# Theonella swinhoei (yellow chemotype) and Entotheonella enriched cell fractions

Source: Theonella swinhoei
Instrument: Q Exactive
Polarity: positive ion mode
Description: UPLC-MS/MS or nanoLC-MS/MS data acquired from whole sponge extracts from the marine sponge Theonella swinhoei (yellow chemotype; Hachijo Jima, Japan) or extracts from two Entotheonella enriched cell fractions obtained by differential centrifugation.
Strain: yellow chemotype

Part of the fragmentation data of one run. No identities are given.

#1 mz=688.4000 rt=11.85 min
105.0339,"22"
106.0524,"5"
113.0601,"100"
114.0636,"6"
133.0861,"57"
167.0706,"9"
173.0592,"5"
177.1124,"10"
199.0751,"11"
209.1327,"5"
210.2219,"12"
227.1431,"11"
229.0851,"6"
237.1288,"5"
254.2473,"7"
255.1379,"21"
316.2844,"13"
327.1593,"21"
386.3275,"9"
430.3538,"8"
437.2370,"6"
448.3632,"15"
449.3679,"6"
470.2958,"6"
474.3811,"6"
481.2621,"7"
492.3892,"12"
525.2898,"8"
536.4158,"11"
569.3150,"6"
580.4417,"19"
581.4449,"9"
624.4678,"31"
625.4723,"14"
668.4944,"6"
686.5039,"34"

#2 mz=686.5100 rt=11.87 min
105.0339,"15"
106.0522,"5"
113.0601,"100"
114.0634,"7"
133.0861,"51"
153.0907,"5"
167.0702,"11"
177.1122,"8"
199.0754,"5"
210.2216,"10"
227.1433,"6"
254.2473,"5"
255.1372,"11"
272.2585,"5"
316.2846,"15"
327.1591,"12"
373.1818,"5"
386.3273,"6"
395.2073,"5"
430.3525,"8"
448.3632,"14"
449.3653,"5"
470.2952,"5"
474.3782,"5"
481.2627,"5"
492.3889,"13"
525.2884,"5"
536.4164,"13"
537.4200,"4"
569.3135,"5"
580.4417,"21"
581.4432,"8"
624.4682,"29"
625.4723,"11"
668.4950,"10"
686.5039,"39"

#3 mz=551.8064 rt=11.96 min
87.0447,"5"
89.0603,"36"
106.0523,"15"
113.0601,"100"
114.0633,"7"
133.0860,"16"
167.0703,"29"
185.0810,"5"
336.1659,"4"
358.1789,"5"

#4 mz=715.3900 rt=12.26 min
105.0339,"9"
113.0601,"30"
133.0860,"13"
255.1377,"5"
285.1116,"8"
461.2355,"100"
462.2390,"23"
715.3873,"81"

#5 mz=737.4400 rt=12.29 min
105.0340,"14"
113.0600,"96"
114.0635,"6"
121.1014,"14"
123.1173,"4"
133.0861,"42"
149.0962,"10"
153.0912,"7"
167.0704,"7"
173.0594,"5"
175.0756,"6"
177.1123,"6"
179.1062,"4"
197.1171,"5"
205.1950,"6"
231.1743,"7"
239.1276,"13"
241.1420,"14"
249.1849,"14"
259.1692,"24"
277.1796,"63"
278.1834,"9"
287.1649,"6"
295.1906,"21"
305.1751,"10"
323.1853,"25"
324.1889,"6"
367.2113,"100"
368.2146,"22"
437.2356,"5"
617.3172,"4"
735.3585,"21"

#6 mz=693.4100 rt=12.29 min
105.0339,"10"
113.0600,"98"
114.0633,"6"
121.1014,"14"
133.0860,"38"
149.0960,"10"
153.0909,"8"
167.0703,"6"
177.1122,"6"
197.1172,"5"
205.1952,"7"
231.1743,"9"
239.1275,"11"
241.1421,"14"
249.1848,"15"
259.1691,"27"
260.1728,"5"
277.1796,"66"
278.1830,"12"
295.1902,"21"
296.1935,"5"
305.1749,"9"
323.1851,"27"
324.1888,"5"
367.2112,"100"
368.2148,"23"
691.3304,"12"

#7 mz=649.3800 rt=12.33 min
105.0339,"7"
113.0601,"100"
114.0634,"6"
121.1014,"13"
133.0861,"32"
149.0963,"8"
153.0910,"4"
167.0705,"5"
177.1123,"6"
197.1175,"4"
205.1954,"6"
231.1743,"5"
239.1273,"8"
241.1421,"10"
249.1849,"12"
259.1691,"21"
277.1797,"49"
278.1831,"9"
295.1903,"18"
305.1750,"7"
323.1852,"25"
324.1884,"6"
367.2114,"71"
368.2149,"17"
647.3040,"9"

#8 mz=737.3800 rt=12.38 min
105.0339,"4"
113.0601,"22"
114.0634,"2"
133.0860,"8"
139.0756,"1"
153.0912,"1"
167.0704,"1"
173.0600,"2"
175.0755,"2"
177.1127,"1"
225.1109,"1"
239.1273,"2"
241.1431,"1"
367.2119,"1"
419.2255,"2"
437.2357,"5"
438.2377,"1"
505.2624,"2"
735.3569,"11"
737.3732,"100"

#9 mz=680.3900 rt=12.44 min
105.0340,"20"
113.0601,"100"
114.0632,"5"
133.0861,"65"
134.0894,"5"
139.0753,"4"
153.0910,"5"
167.0703,"9"
173.0597,"11"
175.1115,"16"
177.1124,"11"
193.1223,"4"
203.1068,"28"
221.1173,"9"
231.0999,"4"
239.1273,"5"
247.1329,"9"
249.1119,"13"
249.1486,"9"
265.1433,"17"
275.1277,"9"
293.1381,"50"
294.1419,"11"
309.1692,"4"
311.1492,"5"
321.1481,"6"
337.1651,"4"
355.1753,"5"
399.2004,"8"

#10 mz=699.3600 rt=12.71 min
105.0339,"3"
113.0601,"13"
114.0634,"1"
133.0860,"4"
167.0705,"1"
169.1009,"1"
171.1165,"1"
173.0597,"1"
177.1124,"1"
243.1012,"1"
549.2879,"1"
569.3145,"1"
613.3380,"1"
697.3416,"1"
699.3560,"100"

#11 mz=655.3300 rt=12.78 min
105.0339,"5"
113.0601,"14"
114.0634,"1"
133.0860,"3"
165.0725,"1"
171.1167,"1"
173.0595,"1"
195.0807,"1"
215.1070,"1"
243.1016,"1"
481.2626,"1"
525.2892,"1"
549.2875,"1"
569.3146,"1"
593.3165,"1"
613.3418,"1"
637.3430,"1"
655.3300,"100"

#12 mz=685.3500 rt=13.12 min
105.0340,"20"
113.0602,"100"
114.0635,"6"
133.0861,"23"
151.1119,"6"
167.0704,"7"
173.0598,"11"
175.0755,"6"
179.1068,"8"
197.1176,"9"
239.1271,"5"
241.1425,"5"
481.2621,"4"
505.2620,"32"
506.2640,"7"
549.2891,"5"

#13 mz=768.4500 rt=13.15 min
113.0601,"100"
114.0634,"7"
133.0860,"8"
135.0806,"6"
163.0754,"9"
169.0497,"4"
173.0598,"10"
179.1068,"4"
181.0862,"5"
207.1016,"5"
225.1121,"39"
226.1155,"5"

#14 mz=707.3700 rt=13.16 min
105.0340,"25"
113.0601,"47"
133.0861,"9"
149.0598,"4"
173.0599,"100"
174.0632,"12"
217.0861,"6"
225.1120,"7"
247.1118,"15"
265.1223,"6"
337.1431,"5"

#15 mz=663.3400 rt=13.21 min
105.0340,"27"
113.0601,"47"
133.0861,"10"
149.0598,"4"
173.0598,"100"
174.0632,"12"
217.0860,"6"
247.1118,"15"
265.1222,"5"
337.1432,"5"

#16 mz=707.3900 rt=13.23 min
105.0340,"8"
113.0601,"100"
114.0634,"6"
133.0861,"9"
135.0806,"6"
163.0754,"7"
173.0599,"10"
179.1068,"5"
225.1122,"30"

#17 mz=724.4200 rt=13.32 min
105.0340,"16"
113.0602,"100"
114.0636,"6"
133.0861,"16"
167.0706,"4"
173.0599,"7"
181.1225,"5"
183.1018,"7"
225.1121,"10"
227.1278,"10"

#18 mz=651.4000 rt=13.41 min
105.0340,"3"
113.0601,"10"
114.0634,"1"
133.0862,"2"
173.0598,"2"
175.0755,"2"
179.1070,"1"
197.1175,"1"
239.1278,"1"
241.1430,"1"
507.2762,"1"
651.3926,"100"

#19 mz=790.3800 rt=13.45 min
113.0601,"33"
121.0651,"100"
122.0684,"9"
129.0548,"19"
147.0652,"26"
267.1222,"13"
575.3037,"20"
593.3137,"17"
703.3880,"13"
787.4090,"15"
788.4131,"75"

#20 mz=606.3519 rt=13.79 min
113.0601,"100"
114.0633,"6"
121.1015,"4"
123.1171,"5"
149.0962,"7"
151.1118,"15"
169.1224,"5"
177.0911,"10"
179.1067,"23"
195.1018,"14"
197.1174,"35"
239.1277,"31"
240.1311,"6"
241.1433,"27"

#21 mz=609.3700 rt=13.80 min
113.0600,"100"
114.0633,"9"
123.1170,"6"
151.1117,"19"
169.1223,"8"
179.1066,"36"
180.1099,"5"
197.1172,"81"
198.1205,"11"
239.1277,"7"
240.1311,"6"
241.1432,"67"
242.1465,"11"

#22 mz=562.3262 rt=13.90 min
69.0343,"4"
113.0601,"100"
114.0634,"8"
121.1015,"4"
123.1171,"5"
149.0963,"7"
151.1119,"15"
169.1224,"6"
177.0912,"11"
179.1068,"24"
195.1018,"15"
197.1174,"39"
198.1208,"5"
239.1278,"32"
240.1311,"7"
241.1435,"26"
242.1468,"4"

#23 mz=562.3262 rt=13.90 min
113.0601,"100"
114.0634,"6"
121.1015,"5"
123.1171,"4"
149.0962,"7"
151.1118,"14"
169.1224,"6"
177.0911,"12"
179.1068,"24"
195.1017,"18"
197.1174,"38"
198.1207,"4"
239.1277,"34"
240.1311,"6"
241.1434,"27"

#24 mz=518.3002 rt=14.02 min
113.0601,"100"
114.0634,"8"
121.1015,"4"
123.1172,"4"
149.0963,"6"
151.1119,"16"
169.1225,"6"
177.0911,"10"
179.1068,"27"
195.1018,"16"
197.1174,"46"
198.1208,"6"
239.1278,"28"
240.1311,"5"
241.1435,"26"

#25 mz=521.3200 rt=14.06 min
113.0601,"95"
114.0634,"7"
123.1171,"5"
151.1118,"18"
169.1224,"10"
173.0598,"14"
179.1067,"37"
180.1100,"5"
197.1174,"100"
198.1207,"15"
241.1434,"62"
242.1467,"10"

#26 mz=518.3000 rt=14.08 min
113.0601,"85"
151.1118,"16"
169.1223,"8"
179.1067,"35"
197.1173,"100"
239.1276,"5"
241.1433,"60"

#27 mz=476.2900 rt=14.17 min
89.0604,"5"
105.0340,"5"
113.0601,"96"
114.0635,"7"
151.1119,"16"
169.1225,"8"
179.1068,"34"
180.1104,"4"
195.1018,"8"
197.1174,"100"
198.1208,"13"
239.1278,"12"
241.1435,"46"
242.1467,"8"

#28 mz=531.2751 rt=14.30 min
119.0859,"100"
120.0890,"10"
133.0650,"13"

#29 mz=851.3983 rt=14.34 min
113.0601,"12"
437.1932,"100"
438.1965,"31"
439.1989,"5"

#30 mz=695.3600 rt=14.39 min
105.0339,"24"
113.0601,"79"
114.0634,"6"
119.0858,"26"
133.0860,"12"
135.0806,"10"
145.0648,"4"
149.0599,"3"
151.1118,"8"
173.0597,"74"
174.0631,"11"
175.0760,"4"
179.1068,"11"
189.0908,"4"
197.1171,"16"
198.1208,"5"
211.1483,"5"
217.0860,"14"
239.1273,"10"
241.1432,"27"
242.1466,"8"
283.2625,"6"
693.3367,"7"
695.3608,"100"
